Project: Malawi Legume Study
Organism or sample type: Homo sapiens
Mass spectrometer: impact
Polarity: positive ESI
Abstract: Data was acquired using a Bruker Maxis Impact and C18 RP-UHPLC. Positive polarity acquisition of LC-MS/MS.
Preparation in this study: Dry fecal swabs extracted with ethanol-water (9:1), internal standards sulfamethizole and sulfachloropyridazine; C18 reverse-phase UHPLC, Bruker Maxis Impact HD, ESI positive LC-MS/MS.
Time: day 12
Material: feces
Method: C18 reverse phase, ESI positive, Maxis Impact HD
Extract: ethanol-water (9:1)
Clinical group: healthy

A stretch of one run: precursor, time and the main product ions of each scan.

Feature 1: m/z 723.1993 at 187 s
189.055 [181] 206.129 [90] 247.043 [88] 247.064 [72] 256.077 [88] 273.076 [1000] 274.083 [83] 280.084 [93] 289.092 [90] 299.061 [163] 300.058 [78] 303.175 [78] 334.137 [75] 390.058 [78] 407.076 [132] 435.104 [150] 446.996 [98] 561.151 [150]

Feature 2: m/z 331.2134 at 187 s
77.011 [80] 86.094 [83] 127.007 [83] 134.095 [80] 148.123 [90] 149.062 [1000] 149.098 [59] 189.130 [73] 225.053 [73] 239.123 [111] 255.117 [86] 263.078 [107] 274.969 [83] 283.111 [76] 303.000 [66] 312.109 [100] 314.062 [66] 329.193 [277]

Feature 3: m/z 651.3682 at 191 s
174.057 [85] 210.090 [79] 235.096 [97] 337.106 [1000] 338.108 [336] 341.178 [141] 342.249 [110] 359.190 [76] 387.142 [85] 387.193 [120] 395.037 [97] 404.036 [91] 410.864 [107] 413.424 [79] 440.520 [76] 445.089 [79] 573.668 [79] 599.341 [79]

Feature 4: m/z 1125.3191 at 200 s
131.050 [107] 231.061 [157] 241.043 [91] 257.040 [76] 257.081 [1000] 258.084 [179] 271.071 [87] 273.077 [388] 403.113 [144] 419.124 [94] 420.115 [102] 484.476 [74] 529.150 [78] 545.130 [122] 708.218 [72] 811.236 [74] 837.003 [102] 964.275 [102]

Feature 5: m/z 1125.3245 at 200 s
231.068 [85] 247.928 [94] 257.083 [1000] 258.088 [77] 271.013 [73] 273.077 [289] 284.068 [77] 388.120 [83] 393.104 [139] 419.131 [327] 420.136 [85] 435.129 [120] 506.461 [75] 529.149 [126] 545.145 [130] 691.215 [77] 691.247 [70] 811.225 [79]

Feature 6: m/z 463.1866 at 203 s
104.052 [65] 121.065 [67] 156.072 [84] 164.926 [84] 200.173 [58] 205.124 [62] 227.118 [58] 257.071 [75] 285.951 [75] 378.029 [62] 381.307 [62] 397.102 [69] 400.003 [62] 415.502 [58] 438.080 [69] 448.280 [73] 456.142 [71] 463.184 [1000]

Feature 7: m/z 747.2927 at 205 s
268.104 [93] 280.985 [119] 288.138 [80] 354.014 [74] 365.212 [80] 387.056 [87] 433.177 [1000] 434.174 [218] 472.174 [109] 516.596 [96] 532.795 [80] 564.863 [74] 571.610 [96] 597.666 [87] 599.000 [80] 615.815 [80] 668.863 [93] 724.190 [77]

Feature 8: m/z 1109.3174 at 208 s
257.083 [1000] 258.089 [182] 259.098 [72] 269.003 [58] 283.064 [97] 345.172 [78] 366.108 [76] 387.124 [128] 393.118 [92] 403.118 [78] 404.110 [65] 419.132 [224] 420.141 [97] 529.142 [72] 565.257 [65] 798.758 [54] 828.997 [58] 947.264 [69]

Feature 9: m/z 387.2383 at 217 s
88.040 [110] 134.028 [97] 135.121 [134] 143.084 [104] 171.115 [214] 211.150 [100] 223.043 [134] 225.164 [97] 250.113 [100] 253.156 [107] 261.187 [107] 280.232 [97] 299.163 [104] 304.144 [100] 353.249 [144] 365.026 [117] 371.265 [217] 387.235 [1000]

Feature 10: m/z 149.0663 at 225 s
92.048 [268] 105.035 [1000] 122.020 [380] 132.001 [338]

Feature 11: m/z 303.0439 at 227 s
85.028 [377] 145.085 [351] 150.071 [351] 151.106 [299] 153.021 [741] 196.135 [390] 199.059 [312] 216.180 [429] 226.802 [520] 227.964 [351] 229.050 [1000] 232.149 [351] 239.955 [338] 240.039 [390] 274.043 [377] 281.000 [312] 284.105 [364] 285.102 [312]

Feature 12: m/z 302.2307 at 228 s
77.100 [780] 123.121 [520] 126.966 [480] 137.021 [480] 148.938 [460] 153.022 [1000] 175.107 [540] 175.144 [520] 177.014 [600] 187.070 [940] 189.058 [620] 211.013 [600] 222.030 [720] 229.055 [460] 260.018 [500] 260.826 [640] 278.932 [640] 285.052 [460]
